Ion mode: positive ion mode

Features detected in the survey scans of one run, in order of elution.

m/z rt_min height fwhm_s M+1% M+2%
139.028 0.64 6.1e0 4 - -
140.957 0.65 7.3e0 4 - -
113.967 0.67 3.2e1 3 - -
131.045 0.69 1.6e1 5 - -
170.072 0.70 3.4e1 4 - -
105.004 0.70 2.8e1 4 - -
759.826 0.70 1.4e1 3 - -
914.785 0.70 6.1e0 3 - -
123.043 0.71 3.8e1 4 - -
443.884 0.71 3.4e1 3 - -
558.846 0.71 3.4e1 4 - -
242.003 0.71 3.0e1 3 - -
451.910 0.71 2.7e1 3 - -
483.869 0.71 2.3e1 3 - -
704.781 0.71 2.1e1 4 - -
116.992 0.71 1.7e1 3 - -
203.975 0.71 1.7e1 3 - -
209.938 0.71 9.1e0 4 - -
130.021 0.72 3.7e1 4 - -
556.861 0.72 3.2e1 3 - -
110.267 0.72 2.9e1 2 - -
153.035 0.72 2.9e1 3 - -
530.859 0.72 1.8e1 3 - -
153.953 0.72 9.1e0 3 - -
101.026 0.72 9.1e0 3 - -
588.824 0.73 1.5e1 3 - -
149.954 0.74 2.5e1 4 - -
151.953 0.74 1.8e1 5 - -
1201.455 0.79 3.2e1 2 - -
133.062 0.83 3.3e1 3 - -
176.892 0.85 2.6e1 3 - -
646.720 0.85 1.2e1 3 - -
247.062 0.86 2.4e1 3 - -
118.090 0.87 3.0e1 2 - -
177.062 0.87 2.7e1 3 - -
203.053 0.88 3.1e1 4 - -
166.912 0.89 9.3e0 3 - -
159.053 0.90 1.4e1 2 - -
111.046 0.92 3.8e1 2 - -
143.035 0.93 1.6e1 7 - -
360.156 0.94 3.3e1 4 - -
115.038 0.94 3.1e1 5 - -
1226.391 0.94 2.8e1 2 - -
381.557 0.94 1.0e1 4 - -
364.073 0.95 3.8e1 4 - -
109.031 0.95 3.8e1 3 - -
112.050 0.95 2.7e1 4 - -
901.218 0.95 2.5e1 2 - -
886.260 0.95 2.5e1 3 - -
219.100 0.95 2.3e1 6 - -
152.056 0.95 2.0e1 3 - -
1080.257 0.96 3.6e1 5 - -
134.042 0.96 2.7e1 6 - -
337.087 0.97 3.3e1 4 - -
776.118 0.98 3.2e1 7 - -
530.067 0.98 2.3e1 5 - -
797.137 0.99 2.1e1 3 - -
104.076 1.00 1.0e1 8 - -
524.012 1.00 7.1e0 4 - -
495.026 1.01 3.7e1 5 - -
493.999 1.01 2.1e1 4 - -
233.988 1.01 1.3e1 4 - -
461.207 1.01 9.1e0 4 - -
397.040 1.03 2.9e1 3 - -
205.953 1.04 2.5e1 6 - -
138.059 1.04 2.4e1 7 - -
317.966 1.04 9.1e0 4 - -
141.959 1.07 2.0e1 8 - -
361.994 1.07 2.0e1 3 - -
113.965 1.07 1.9e1 9 - -
116.071 1.07 1.3e1 8 - -
102.094 1.07 6.1e0 12 - -
149.064 1.07 6.1e0 5 - -
185.011 1.07 2.3e1 7 - -
433.023 1.07 1.3e1 4 - -
110.009 1.08 5.1e0 4 - -
530.078 1.09 1.2e1 6 - -
494.004 1.10 1.0e1 5 - -
157.014 1.12 3.8e1 9 - -
127.040 1.12 1.9e1 2 - -
278.983 1.12 1.9e1 6 - -
336.977 1.12 7.1e0 3 - -
512.989 1.12 7.1e0 4 - -
139.043 1.13 2.1e1 4 - -
147.081 1.13 1.7e1 4 - -
428.034 1.13 1.3e1 4 - -
281.059 1.13 6.1e0 6 - -
493.984 1.13 5.1e0 4 - -
138.052 1.14 1.6e1 5 - -
143.037 1.14 1.4e1 8 - -
236.964 1.14 3.0e0 3 - -
495.010 1.16 2.0e1 4 - -
140.959 1.17 6.1e0 2 - -
116.036 1.18 5.1e0 3 - -
145.972 1.19 1.1e1 4 - -
154.966 1.19 1.0e1 3 - -
113.968 1.21 2.7e1 7 - -
142.958 1.21 7.3e0 4 - -
189.039 1.22 1.1e1 4 - -
102.087 1.22 6.1e0 6 - -
